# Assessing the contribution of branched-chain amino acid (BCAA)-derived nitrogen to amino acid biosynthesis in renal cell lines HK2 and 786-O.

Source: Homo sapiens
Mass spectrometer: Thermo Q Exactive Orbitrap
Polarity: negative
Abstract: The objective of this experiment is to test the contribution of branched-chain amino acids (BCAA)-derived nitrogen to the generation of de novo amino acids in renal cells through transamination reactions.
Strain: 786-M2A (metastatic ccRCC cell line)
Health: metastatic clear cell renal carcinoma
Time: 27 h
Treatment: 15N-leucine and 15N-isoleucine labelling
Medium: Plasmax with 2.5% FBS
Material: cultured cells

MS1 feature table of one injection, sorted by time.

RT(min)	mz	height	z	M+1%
1.83	176.817	1.7e5	-	-
1.83	142.917	1.6e5	-	-
1.83	240.084	1.4e5	-	-
1.85	281.098	7.8e5	1	14
1.85	437.213	7.0e5	1	21
1.85	392.068	2.5e5	-	-
1.85	98.024	2.2e5	-	-
1.85	203.834	2.1e5	-	-
1.85	80.916	2.0e5	-	-
1.85	205.831	2.0e5	-	-
1.85	146.082	1.8e5	-	-
1.85	159.066	1.6e5	-	-
1.85	300.027	1.5e5	-	-
1.85	298.029	1.5e5	-	-
1.85	88.040	1.3e5	-	-
1.85	322.076	1.1e5	-	-
1.85	207.829	1.0e5	-	-
1.85	198.954	9.0e4	-	-
1.85	303.080	9.0e4	-	-
1.85	318.028	7.6e4	-	-
1.85	249.781	5.8e4	-	-
1.85	116.035	5.2e4	-	-
1.87	156.942	1.8e5	-	-
1.87	222.764	1.1e5	-	-
1.87	194.048	8.8e4	-	-
1.87	224.762	7.5e4	-	-
1.87	254.079	7.2e4	-	-
1.87	109.052	6.8e4	-	-
1.87	220.766	5.7e4	-	-
1.89	170.996	7.3e5	-	-
1.89	146.965	4.0e5	-	-
1.89	125.900	3.2e5	-	-
1.89	195.905	2.1e5	-	-
1.89	78.919	1.8e5	-	-
1.89	128.035	1.7e5	-	-
1.89	272.882	1.6e5	-	-
1.89	117.928	1.2e5	-	-
1.89	166.957	1.2e5	-	-
1.89	222.914	1.1e5	-	-
1.89	328.878	9.8e4	-	-
1.89	137.035	9.7e4	-	-
1.89	85.999	5.5e4	-	-
1.91	154.947	7.0e5	-	-
1.91	232.924	5.3e5	-	-
1.91	144.975	3.6e5	-	-
1.91	102.056	3.4e5	-	-
1.91	164.035	3.3e5	-	-
1.91	95.980	3.3e5	-	-
1.91	174.954	2.4e5	-	-
1.91	235.953	1.9e5	-	-
1.91	184.967	1.8e5	-	-
1.91	140.919	1.5e5	-	-
1.91	160.848	7.6e4	-	-
1.91	158.851	6.2e4	-	-
1.91	114.901	6.2e4	-	-
1.93	75.009	4.4e5	-	-
1.93	173.957	3.6e5	-	-
1.93	76.970	2.3e5	-	-
1.93	130.050	1.4e5	-	-
1.93	254.881	9.6e4	-	-
1.93	394.849	9.5e4	-	-
1.93	252.883	9.0e4	-	-
1.93	155.946	6.0e4	-	-
1.93	234.921	5.8e4	-	-
1.93	189.033	5.1e4	-	-
1.93	96.960	5.1e4	-	-
1.96	305.081	6.3e4	-	-
1.96	196.902	5.9e4	-	-
1.96	312.010	5.8e4	-	-
1.96	118.918	5.2e4	-	-
1.98	103.999	4.8e5	-	-
1.98	80.917	2.3e5	-	-
1.98	141.923	1.8e5	-	-
1.98	154.036	1.1e5	-	-
1.98	262.906	1.1e5	-	-
1.98	126.905	7.6e4	-	-
2.00	183.075	3.0e5	-	-
2.00	183.055	1.7e5	-	-
2.00	166.051	1.0e5	-	-
2.00	233.923	9.0e4	-	-
2.00	192.911	8.8e4	-	-
2.00	187.006	7.7e4	-	-
2.00	120.045	7.4e4	-	-
2.00	174.961	5.4e4	-	-
2.02	172.991	3.4e5	-	-
2.02	132.923	1.9e5	-	-
2.02	198.860	5.8e4	-	-
2.04	98.949	2.0e5	-	-
2.06	116.928	7.0e5	-	-
2.06	115.920	1.9e5	-	-
2.06	125.899	1.9e5	-	-
2.06	213.963	1.9e5	-	-
2.06	354.051	1.5e5	-	-
2.06	183.108	1.3e5	-	-
2.06	93.019	7.9e4	-	-
2.06	160.949	5.2e4	-	-
2.08	110.024	9.6e4	-	-
2.08	104.987	7.5e4	-	-
2.08	100.946	5.2e4	-	-
2.10	459.242	7.0e4	-	-
